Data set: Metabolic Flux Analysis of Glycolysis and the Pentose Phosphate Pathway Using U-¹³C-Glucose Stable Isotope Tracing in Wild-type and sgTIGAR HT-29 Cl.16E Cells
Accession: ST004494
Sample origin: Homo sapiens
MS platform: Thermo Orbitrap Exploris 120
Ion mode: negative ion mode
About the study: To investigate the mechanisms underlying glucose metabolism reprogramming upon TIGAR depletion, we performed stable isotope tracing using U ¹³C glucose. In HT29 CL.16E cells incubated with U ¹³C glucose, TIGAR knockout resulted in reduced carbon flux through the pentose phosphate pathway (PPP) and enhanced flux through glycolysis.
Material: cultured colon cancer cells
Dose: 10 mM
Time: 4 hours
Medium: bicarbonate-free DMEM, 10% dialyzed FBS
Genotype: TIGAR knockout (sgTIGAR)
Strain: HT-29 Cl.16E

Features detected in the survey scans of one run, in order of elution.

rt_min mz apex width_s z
2.45 235.9975 2.0e5 5 -
2.46 274.0241 2.0e5 4 -
2.46 117.9581 2.0e5 5 -
2.47 214.0155 1.2e6 5 1
2.47 134.8947 2.5e5 3 -
2.47 390.9991 1.7e5 4 1
2.48 189.9711 4.1e5 3 -
2.48 166.0179 6.7e5 3 -
2.48 168.0246 4.2e5 4 -
2.48 134.0083 2.9e5 5 -
2.49 133.0158 2.9e5 4 -
2.50 189.9711 4.0e5 3 1
2.50 367.0920 1.9e5 4 -
2.50 285.0892 1.6e6 4 1
2.51 213.0937 2.3e5 2 -
2.52 288.0765 3.4e5 5 -
2.52 529.1732 1.8e5 4 -
2.52 215.0649 9.0e5 5 1
2.52 272.0990 3.6e5 5 -
2.52 120.0316 2.0e5 9 -
2.53 116.9286 5.7e5 6 -
2.53 168.9894 4.2e5 50 -
2.53 365.1669 3.5e5 4 -
2.53 293.1755 1.9e5 6 -
2.53 157.0367 5.7e5 2 -
2.53 188.0460 3.4e5 4 -
2.53 447.1701 3.0e5 4 1
2.53 209.1547 6.0e5 4 -
2.53 111.0200 4.8e5 4 -
2.53 131.0844 2.8e5 3 -
2.53 299.1378 2.1e5 3 -
2.54 356.1591 7.0e5 3 1
2.54 358.0842 3.5e5 4 -
2.54 438.1624 2.7e5 3 1
2.55 204.0859 1.3e6 2 1
2.55 85.0043 4.6e5 9 -
2.55 261.0412 3.5e5 4 1
2.55 189.9711 2.1e5 3 -
2.55 155.0098 1.9e5 3 -
2.55 520.1668 1.7e5 5 1
2.55 376.0965 1.7e5 8 -
2.56 288.0602 6.5e5 4 1
2.56 429.1544 3.6e5 3 1
2.56 159.0928 3.5e5 4 1
2.56 116.0506 3.7e5 4 1
2.56 160.9355 2.0e5 13 -
2.57 285.0855 8.0e5 4 1
2.57 225.0645 6.1e5 4 1
2.57 112.0517 3.7e5 14 -
2.57 307.0676 3.8e5 4 1
2.57 134.8946 2.7e5 8 -
2.59 145.0529 2.5e5 1 -
2.60 119.9470 3.1e5 6 -
2.61 116.9286 4.4e5 1 -
2.61 125.0356 1.8e5 2 -
2.63 145.0529 1.3e6 2 -
2.63 116.9286 4.0e5 2 -
2.63 119.9470 3.0e5 2 -
2.64 301.0903 1.6e6 4 1
2.64 234.9758 4.4e5 16 -
2.64 143.9914 4.2e5 2 -
2.64 238.0947 1.8e6 4 1
2.64 145.0529 1.6e6 1 1
2.64 274.0714 1.1e6 4 1
2.64 271.0517 1.1e6 4 -
2.64 146.9660 1.0e6 2 -
2.64 125.0357 4.2e5 2 -
2.64 101.0356 2.0e5 3 -
2.65 115.0513 6.0e5 3 1
2.65 366.0976 2.7e5 3 1
2.65 87.0564 2.4e5 2 -
2.65 222.0983 5.9e5 1 -
2.66 305.0231 4.4e5 10 1
2.66 270.0579 3.0e5 4 1
2.66 116.9725 2.5e5 6 -
2.66 85.0043 4.6e5 6 -
2.66 289.1306 4.5e5 2 1
2.66 143.9915 3.9e5 10 -
2.66 153.0670 3.5e5 3 1
2.66 112.9856 1.9e5 13 -
2.66 253.0930 1.7e5 4 -
2.67 125.0357 2.4e5 2 1
2.67 203.0231 2.1e5 34 -
2.67 147.0676 1.8e5 8 -
2.67 217.0030 1.3e6 41 -
2.67 217.1095 9.2e5 5 1
2.67 116.9286 3.0e5 2 -
2.68 235.9737 3.8e5 57 -
2.68 222.0983 1.3e6 3 1
2.68 201.0255 1.3e6 16 1
2.68 258.0750 9.5e5 3 1
2.68 263.0972 4.7e5 6 -
2.68 233.0864 3.3e5 7 -
2.68 285.0939 3.2e5 3 1
2.69 146.9660 1.2e6 1 -
2.69 223.0200 2.8e5 10 -
2.69 387.0261 2.7e5 9 -
2.69 106.9809 2.4e5 3 -
2.70 120.0316 1.8e5 10 -
2.70 236.9799 2.7e5 4 -
2.71 283.0286 1.8e5 10 -
2.72 116.9286 3.8e5 2 -
2.74 230.0468 1.2e6 2 -
2.75 128.0354 6.3e5 5 1
2.75 134.8947 3.2e5 8 -
2.75 476.0560 2.0e5 5 1
2.76 312.0500 1.9e5 4 -
2.76 319.0768 8.0e5 3 1
2.76 206.0024 4.4e5 4 1
2.76 233.0214 1.5e6 4 1
2.76 230.0468 1.5e6 3 1
2.76 394.0529 2.4e5 4 -
2.76 100.0404 1.7e5 4 -
2.77 116.9286 4.2e5 6 -
2.77 86.0247 1.7e5 2 -
2.78 85.0043 4.2e5 4 -
2.78 151.0612 2.4e5 3 -
2.79 86.0247 2.3e5 15 -
2.80 174.0374 2.2e5 1 -
2.80 263.0675 2.3e5 2 -
2.81 174.9570 6.2e5 1 -
2.81 171.9469 4.5e5 7 -
2.81 260.0574 1.9e5 3 -
2.81 80.9168 7.3e5 1 -
2.81 191.0552 4.7e5 1 -
2.81 174.0020 3.9e5 7 -
2.81 90.0188 2.5e5 1 -
2.82 201.0380 8.7e5 2 -
2.82 163.8965 2.5e5 3 -
2.82 149.9931 1.9e5 4 -
2.83 191.0553 8.5e5 1 -
2.83 91.0287 3.6e5 5 -
2.83 165.8944 2.9e5 2 -
2.84 80.9168 1.9e6 2 -
2.84 78.9189 1.7e6 2 -
2.84 224.0223 5.9e5 3 -
2.84 74.0239 5.8e5 4 -
2.84 115.0207 5.8e5 3 -
2.84 298.0295 5.0e5 2 -
2.84 227.0324 4.0e5 3 -
2.84 99.9258 2.6e5 5 -
2.84 192.0587 1.1e6 4 -
2.84 90.0188 5.9e5 3 -
2.84 300.0276 5.5e5 2 -
2.84 171.0275 4.8e5 8 -
2.84 201.0710 4.3e5 3 -
2.84 87.0088 4.2e5 4 -
2.84 219.1006 4.0e5 2 -
2.84 176.9726 3.2e5 5 -
2.84 240.0854 2.2e5 3 -
2.84 173.9625 2.2e5 4 -
2.84 195.0663 1.9e5 4 -
2.84 322.0095 1.8e5 2 -
2.85 330.1171 1.6e6 3 1
2.85 203.0866 8.9e5 4 -
2.85 318.1345 4.3e5 2 1
2.85 112.0517 4.1e5 11 -
2.85 244.0997 2.6e5 3 -
2.85 349.1010 2.2e5 2 -
2.85 320.0115 2.0e5 2 -
2.85 319.1310 1.6e6 3 1
2.85 459.1960 1.4e6 2 1
2.85 316.1210 1.3e6 2 1
2.85 276.0620 7.4e5 3 -
2.85 118.0308 6.5e5 4 -
2.85 226.0892 5.7e5 3 -
2.85 281.0990 5.1e5 3 -
2.85 249.9882 3.5e5 5 -
2.85 544.1736 3.4e5 2 -
2.85 128.0354 2.8e5 13 -
2.85 315.1247 2.8e5 3 -
2.85 445.1408 2.5e5 2 -
2.85 445.1997 2.5e5 2 -
2.85 481.1780 2.3e5 3 -
2.85 517.1546 1.9e5 3 -
2.85 245.0746 1.7e5 3 -
2.85 318.0286 1.1e6 3 -
2.85 201.0381 1.0e6 3 1
2.85 71.0139 6.3e5 4 -
2.85 278.0591 2.8e5 3 -
2.85 221.0123 2.4e5 3 -
2.85 319.0549 2.3e5 2 -
2.85 334.1305 2.2e5 3 -
2.85 322.0770 2.2e5 2 -
2.85 147.0857 2.1e5 2 -
2.85 322.0884 1.9e5 3 -
2.85 117.0345 1.9e5 4 -
2.85 415.1301 1.9e5 3 -
2.85 275.0210 1.9e5 3 -
2.85 133.0611 1.7e5 2 -
2.86 246.9781 4.4e5 5 -
2.86 243.9681 2.4e5 5 -
2.86 300.1065 7.0e5 4 -
2.86 135.0678 3.5e5 4 -
2.86 130.0510 3.5e5 5 -
2.86 286.1038 1.8e5 4 -
2.87 201.0255 6.6e5 5 -
2.87 134.0472 2.3e5 80 -
2.87 174.9570 5.9e5 5 -
2.87 91.0505 5.1e5 5 -
2.87 280.0837 4.0e5 7 -
2.87 174.0250 2.4e5 6 -
2.88 177.0120 5.2e5 7 -
2.88 277.0736 3.0e5 8 -
2.88 119.9470 3.5e5 14 -
2.89 174.0375 6.0e5 6 -
2.89 254.0395 3.5e5 3 -
2.90 85.0043 3.9e5 8 -
2.90 169.0619 2.7e5 3 -
2.93 85.0043 5.0e5 1 -
2.94 143.9915 4.2e5 4 -
2.94 116.9725 2.2e5 4 -
2.95 373.1254 4.3e5 4 1
2.95 73.0295 3.2e5 4 -
2.95 103.0401 2.7e5 2 -
2.95 143.9914 4.6e5 1 -
2.96 215.0328 1.1e6 5 1
2.96 179.0561 8.2e5 6 1
2.96 116.9286 4.3e5 5 -
2.96 221.0529 3.3e5 5 -
2.96 366.1089 1.8e5 4 1
2.96 367.1053 6.8e5 4 1
2.96 185.0762 2.5e5 5 -
2.96 126.9050 2.0e5 1 -
2.96 113.0245 1.9e5 6 -
2.96 120.0316 1.8e5 13 -
2.98 236.9713 1.7e5 15 -
2.99 85.0043 3.5e5 3 -
2.99 305.0231 4.4e5 11 -
2.99 143.9915 5.5e5 4 -
2.99 116.9286 4.4e5 3 -
3.00 130.0874 1.5e6 2 -
3.00 85.0043 3.7e5 1 -
3.03 85.0043 3.6e5 3 -
3.03 160.0615 2.1e5 3 -
3.03 116.9725 3.1e5 9 -
3.04 234.9758 3.4e5 17 -
3.05 217.0030 1.2e6 8 -
3.07 198.0748 1.5e6 1 -
3.07 160.0615 2.7e5 2 1
3.08 130.0874 1.3e6 6 -
3.08 74.0248 2.4e5 8 -
3.08 158.9391 2.0e5 7 -
3.08 85.0043 3.8e5 4 -
3.08 201.0493 6.2e5 5 1
3.08 362.0809 3.2e5 5 1
3.09 253.1446 2.3e5 5 1
3.09 280.0779 2.2e5 5 1
3.09 258.0833 3.7e5 4 1
3.09 139.9846 3.7e5 3 -
3.09 274.0609 3.0e5 4 -
3.09 444.0840 2.4e5 6 1
3.10 255.1326 1.0e6 4 1
3.10 209.1547 4.2e5 6 -
3.10 128.0354 2.8e5 9 -
3.10 174.0303 2.7e5 4 -
3.11 419.1388 1.7e5 4 1
3.13 116.0732 4.2e5 1 1
3.16 134.8947 4.3e5 10 -
3.17 143.9915 5.3e5 6 -
3.17 112.0517 3.4e5 20 -
3.18 194.9058 2.4e5 11 -
3.18 514.6730 1.8e5 19 1
3.18 90.0552 6.3e5 1 -
3.19 91.0586 6.8e5 1 -
3.19 89.0518 6.2e5 1 -
3.19 87.0451 4.4e5 1 -
3.19 88.0485 2.4e5 1 -
3.19 135.0484 1.9e5 1 1
3.19 121.9441 1.8e5 5 -
3.19 116.9286 6.5e5 8 -
3.19 119.9470 6.1e5 8 -
3.19 92.9280 2.0e5 2 -
3.20 184.0323 9.0e5 1 -
3.20 172.9579 5.6e5 1 -
3.20 184.0324 9.2e5 1 -
3.20 124.9840 8.6e5 1 -
3.20 154.9474 7.3e5 1 -
3.20 232.9247 5.2e5 1 -
3.20 116.9725 4.1e5 8 -
3.20 223.0200 3.2e5 11 1
3.20 387.0262 3.1e5 7 1
3.20 196.9943 2.8e5 1 -
3.20 118.0510 2.0e5 2 -
3.21 116.9286 6.2e5 9 -
3.22 85.0043 2.8e5 1 -
3.23 130.0874 1.0e6 4 -
3.23 118.0695 1.0e6 1 -
3.23 198.0658 3.1e5 2 -
3.23 203.0231 2.0e5 6 -
3.24 199.0336 3.2e5 5 -
3.24 92.0345 1.8e6 4 -
3.25 134.0472 1.9e5 6 -
3.25 168.9894 3.8e5 7 -
3.25 251.1013 3.4e5 4 -
3.25 209.0238 2.1e5 2 -
3.25 442.0683 2.1e5 5 1
3.26 119.0728 7.8e5 2 -
3.26 253.1081 1.7e5 4 -
3.26 89.0244 1.6e6 9 -
3.26 196.0591 1.4e6 2 1
3.26 130.0874 1.1e6 2 -
3.26 128.0353 2.4e5 5 -
3.27 117.0662 1.6e6 1 -
3.27 119.0350 3.4e5 2 -
3.27 360.0652 2.2e5 5 -
3.27 194.9058 2.2e5 5 -
3.27 172.0147 1.8e5 5 -
3.27 115.0594 1.5e6 4 -
3.27 119.0728 9.5e5 2 -
3.27 256.0677 3.1e5 5 1
3.27 117.0661 1.7e6 4 -
3.27 196.0591 1.2e6 2 1
3.27 116.9725 3.0e5 4 -
3.28 143.9914 3.8e5 1 -
3.28 85.0043 3.5e5 5 -
3.28 181.0717 2.3e5 1 -
3.30 114.0574 2.4e5 1 -
3.30 203.0230 2.6e5 5 1
3.31 143.9915 4.4e5 3 -
3.31 112.0517 2.8e5 1 -
3.31 202.0263 2.0e5 15 -
3.32 128.0353 2.6e5 2 -
3.32 189.0404 3.8e5 4 1
3.32 146.0459 2.4e5 4 -
3.32 89.0244 1.1e6 2 -
3.33 350.1188 2.1e5 4 -
3.34 85.0043 3.8e5 5 -
3.34 119.0502 5.8e5 1 -
3.34 119.9470 3.8e5 9 -
3.35 218.0225 3.0e5 5 -
3.35 128.0353 2.7e5 5 -
3.35 121.0295 2.2e5 2 -
3.36 238.0252 1.2e6 4 -
3.36 231.0235 8.7e5 3 1
3.36 443.0602 2.7e5 4 1
3.36 308.1156 2.3e5 6 -
3.36 349.1016 2.2e5 2 1
3.36 281.0182 2.1e5 3 -
3.36 136.0768 1.7e5 3 -
3.36 92.0345 1.5e6 3 -
3.36 89.0244 1.4e6 2 -
3.36 146.0459 1.2e6 2 1
3.36 130.0874 1.1e6 4 -
3.36 399.0963 9.6e5 2 1
3.36 116.9286 7.4e5 4 -
3.36 102.0197 6.5e5 3 -
3.36 93.0346 5.5e5 3 1
3.36 586.1784 4.8e5 2 1
3.36 240.0223 4.1e5 3 1
3.36 112.0517 3.8e5 9 -
3.36 74.0247 3.3e5 2 -
3.36 789.2353 2.3e5 2 1
3.36 134.0473 2.3e5 11 -
3.36 300.0256 2.3e5 5 -
3.36 165.0193 2.0e5 3 -
3.36 690.1643 1.9e5 3 1
3.36 202.0485 1.6e6 5 1
3.36 119.0503 7.8e5 2 1
3.36 202.0788 7.1e5 4 1
3.36 608.1604 5.0e5 3 1
3.36 203.0866 3.6e5 4 -
3.36 441.0810 3.2e5 3 1
3.36 468.1000 2.9e5 3 1
3.36 624.1343 2.5e5 3 -
3.36 72.0091 2.1e5 3 -
3.36 811.2167 2.0e5 2 1
3.36 373.0839 2.0e5 6 -
3.36 322.0783 1.9e5 4 -
3.36 644.1371 1.8e5 2 1
3.36 630.1423 1.8e5 2 -
3.37 262.0697 1.8e6 4 1
3.37 307.1122 1.4e6 6 -
3.37 421.0783 7.1e5 3 -
3.37 229.1346 7.1e5 6 1
3.37 116.0628 5.3e5 5 -
3.37 362.1456 5.0e5 2 1
3.37 427.0862 4.2e5 4 1
3.37 487.1074 3.2e5 4 1
3.37 370.1403 2.4e5 2 1
3.37 576.1398 2.0e5 4 1
3.37 187.0918 2.0e5 2 -
3.37 463.0630 1.8e5 3 1
3.37 371.1366 1.0e6 2 1
3.37 219.0455 3.1e5 3 -
3.37 121.0295 2.2e5 2 -
3.37 273.1245 1.9e5 6 -
3.37 509.0894 1.8e5 4 -
3.38 89.0244 1.3e6 2 -
3.38 366.0546 5.3e5 6 1
3.38 260.0072 2.0e5 5 -
3.38 158.9391 1.8e5 13 -
3.38 116.0717 1.4e6 2 -
3.38 284.0516 9.9e5 5 -
3.38 168.9893 3.4e5 4 -
3.39 114.0561 1.5e6 6 -
3.39 375.1411 4.1e5 3 -
3.39 448.0578 3.6e5 4 -
3.39 530.0610 2.0e5 3 -
3.39 163.0401 8.2e5 2 -
